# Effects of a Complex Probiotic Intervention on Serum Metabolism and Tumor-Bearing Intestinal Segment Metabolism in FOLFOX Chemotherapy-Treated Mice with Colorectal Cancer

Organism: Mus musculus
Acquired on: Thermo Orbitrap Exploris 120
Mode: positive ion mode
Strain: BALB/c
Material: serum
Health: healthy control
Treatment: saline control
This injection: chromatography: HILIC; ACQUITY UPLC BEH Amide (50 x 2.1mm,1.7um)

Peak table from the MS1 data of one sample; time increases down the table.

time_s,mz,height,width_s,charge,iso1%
31,764.523,6.1e5,3,-,-
31,758.640,5.7e5,5,-,-
31,720.590,5.5e5,7,-,-
31,344.190,5.5e5,3,-,-
31,125.071,5.0e5,10,-,-
31,177.066,4.4e5,7,-,-
31,226.159,4.0e5,13,-,-
31,559.472,3.3e5,3,-,-
31,158.012,2.4e5,5,-,-
32,89.618,2.8e6,6,-,-
32,453.210,1.8e6,4,1,20
32,86.060,1.7e6,3,-,-
32,880.718,1.3e6,3,-,-
32,918.694,1.3e6,2,-,-
32,481.262,1.2e6,3,-,-
32,781.631,9.8e5,3,-,-
32,92.509,9.2e5,3,-,-
32,116.071,5.5e5,3,-,-
32,140.118,3.6e5,7,-,-
32,516.301,3.3e5,3,-,-
33,497.236,2.9e6,3,-,-
33,153.066,1.6e6,3,-,-
33,842.605,1.0e6,3,-,-
33,459.281,5.4e5,3,-,-
33,560.328,4.6e5,4,-,-
33,85.175,2.4e6,3,-,-
33,541.263,2.3e6,2,-,-
33,88.290,2.2e6,3,-,-
33,802.575,1.7e6,3,-,-
33,91.624,1.5e6,3,-,-
33,870.692,1.5e6,3,-,-
33,88.066,1.3e6,3,-,-
33,764.560,1.3e6,3,-,-
33,88.514,1.3e6,3,-,-
34,88.510,2.2e6,3,-,-
34,842.662,1.2e6,4,-,-
34,202.903,5.2e5,3,-,-
35,90.403,2.5e6,3,-,-
35,774.638,2.3e6,3,1,48
35,85.399,1.5e6,3,-,-
35,742.612,1.4e6,3,-,-
35,87.735,1.3e6,4,-,-
35,802.666,1.2e6,3,-,-
35,90.515,5.9e5,3,-,-
35,608.387,2.7e6,9,-,-
35,84.282,1.9e6,6,-,-
35,88.958,1.9e6,4,-,-
35,196.652,1.3e6,4,-,-
35,89.069,9.7e5,3,-,-
36,87.625,1.6e6,7,-,-
36,828.612,1.5e6,5,-,-
36,196.903,5.9e5,5,-,-
37,189.645,2.6e6,4,2,34
37,84.062,1.5e6,3,-,-
37,85.955,1.4e6,4,-,-
37,193.098,1.2e6,3,-,-
37,88.503,1.1e6,3,-,-
37,86.840,8.1e5,3,-,-
37,84.733,2.8e6,4,-,-
37,760.465,2.7e6,5,-,-
37,86.728,2.1e6,4,-,-
37,794.567,2.0e6,5,-,-
37,784.078,2.0e6,4,-,-
37,189.767,1.8e6,3,-,-
37,700.527,1.8e6,4,-,-
37,652.410,1.6e6,7,-,-
37,728.561,1.5e6,7,-,-
37,766.537,1.3e6,17,-,-
37,84.173,9.0e5,4,-,-
37,189.895,8.9e5,4,-,-
37,190.019,8.8e5,3,-,-
37,82.957,7.0e5,4,-,-
38,81.731,3.0e6,5,-,-
38,740.519,2.1e6,5,1,66
38,726.538,1.8e6,6,-,-
38,771.066,1.7e6,5,-,-
38,81.395,1.0e6,3,-,-
38,82.729,8.8e5,5,-,-
38,754.539,8.8e5,5,-,-
38,81.842,5.5e5,5,-,-
39,764.524,1.5e6,6,-,-
39,696.441,1.4e6,3,-,-
39,778.050,1.3e6,3,-,-
39,702.538,1.1e6,7,-,-
39,521.338,8.0e5,9,-,-
39,702.544,1.3e6,5,-,-
39,399.766,6.0e5,3,-,-
39,546.452,5.2e5,3,-,-
40,718.537,2.7e6,5,1,34
40,266.186,1.9e6,5,-,-
40,742.537,1.7e6,5,-,-
40,398.762,1.1e6,3,-,-
40,428.778,9.8e5,3,-,-
40,497.235,9.0e5,3,-,-
40,772.532,8.9e5,5,-,-
40,541.261,7.4e5,4,-,-
40,453.210,7.3e5,4,-,-
40,409.184,6.5e5,3,-,-
40,825.619,6.3e5,3,-,-
40,629.313,5.7e5,3,-,-
40,168.065,5.3e5,7,-,-
40,283.175,5.0e5,19,-,-
40,797.626,5.0e5,3,-,-
40,399.247,2.6e5,5,-,-
41,150.058,1.3e6,4,-,-
41,823.603,1.0e6,5,-,-
41,573.555,9.5e5,3,-,-
41,705.585,8.2e5,7,-,-
41,701.560,7.7e5,5,-,-
41,794.607,7.3e5,4,-,-
41,840.652,7.2e5,4,-,-
41,689.559,6.2e5,6,-,-
41,820.583,5.0e5,5,-,-
41,327.202,4.6e5,20,-,-
41,389.258,4.5e5,11,-,-
41,365.158,4.3e5,3,-,-
41,805.551,3.9e5,11,-,-
41,697.442,3.8e5,4,-,-
41,379.249,3.7e5,9,-,-
41,97.076,3.6e5,33,-,-
41,78.175,2.7e5,6,-,-
41,826.599,1.5e6,6,1,48
41,836.549,1.2e6,3,1,55
41,800.658,5.1e5,7,-,-
41,821.532,5.1e5,9,-,-
41,429.373,4.7e5,23,-,-
41,617.584,4.5e5,3,-,-
41,653.413,4.5e5,5,-,-
41,242.284,4.4e5,3,-,-
41,258.279,2.4e5,3,-,-
42,86.060,2.4e6,29,-,-
42,842.625,9.1e5,6,1,56
42,866.624,7.9e5,6,1,77
42,279.083,7.9e5,5,-,-
42,99.055,6.8e5,10,-,-
42,844.529,4.8e5,7,-,-
42,870.654,4.5e5,4,-,-
42,421.259,4.1e5,9,-,-
42,864.573,4.0e5,3,-,-
42,252.160,3.6e5,7,-,-
42,342.337,2.8e5,6,-,-
42,503.315,2.5e5,4,-,-
42,310.222,2.4e5,3,-,-
42,111.092,2.3e5,7,-,-
42,279.093,1.8e5,41,-,-
42,846.541,1.8e5,14,-,-
42,265.180,1.7e5,5,-,-
43,274.274,1.1e6,5,-,-
43,83.060,7.2e5,42,-,-
43,848.559,6.5e5,9,1,42
43,146.060,5.7e5,29,-,-
43,793.554,4.8e5,8,-,-
43,401.262,4.7e5,7,-,-
43,731.610,4.7e5,8,-,-
43,113.071,3.1e5,7,-,-
43,782.059,2.6e5,6,-,-
43,157.076,2.6e5,32,-,-
43,366.336,2.2e5,7,-,-
43,501.305,2.1e5,8,-,-
43,159.008,1.9e5,4,-,-
43,802.593,2.0e6,9,1,47
43,394.296,1.4e6,4,1,25
43,158.060,1.0e6,29,-,-
43,795.571,8.1e5,8,-,-
43,902.577,6.1e5,34,1,42
43,99.092,5.8e5,23,-,-
43,423.276,5.0e5,7,-,-
43,443.273,5.0e5,9,2,48
43,104.107,4.5e5,3,-,-
43,306.124,4.4e5,30,-,-
43,135.044,2.8e5,26,-,-
43,234.149,2.5e5,5,-,-
43,281.173,2.3e5,3,-,-
43,199.108,2.1e5,7,-,-
43,920.588,2.1e5,21,-,-
43,161.044,2.1e5,17,-,-
43,223.169,2.0e5,10,-,-
43,208.133,1.9e5,4,-,-
43,143.034,1.8e5,18,-,-
43,204.077,1.8e5,29,-,-
43,100.112,1.5e5,28,-,-
44,226.180,2.5e6,4,1,16
44,244.191,2.4e6,3,1,12
44,86.096,2.1e6,5,-,-
44,286.101,1.0e6,12,-,-
44,191.082,7.6e5,31,-,-
44,90.091,6.7e5,45,-,-
44,770.483,6.3e5,16,-,-
44,465.286,5.9e5,9,-,-
44,180.175,5.4e5,3,-,-
44,266.173,5.1e5,4,-,-
44,167.082,4.9e5,29,-,-
44,137.071,3.9e5,22,-,-
44,171.055,1.9e5,20,-,-
44,289.249,1.8e5,3,-,-
44,249.185,1.7e5,3,-,-
44,712.455,1.2e5,3,-,-
44,230.248,3.1e6,5,1,14
44,804.609,1.1e6,9,1,39
44,171.092,1.1e6,19,-,-
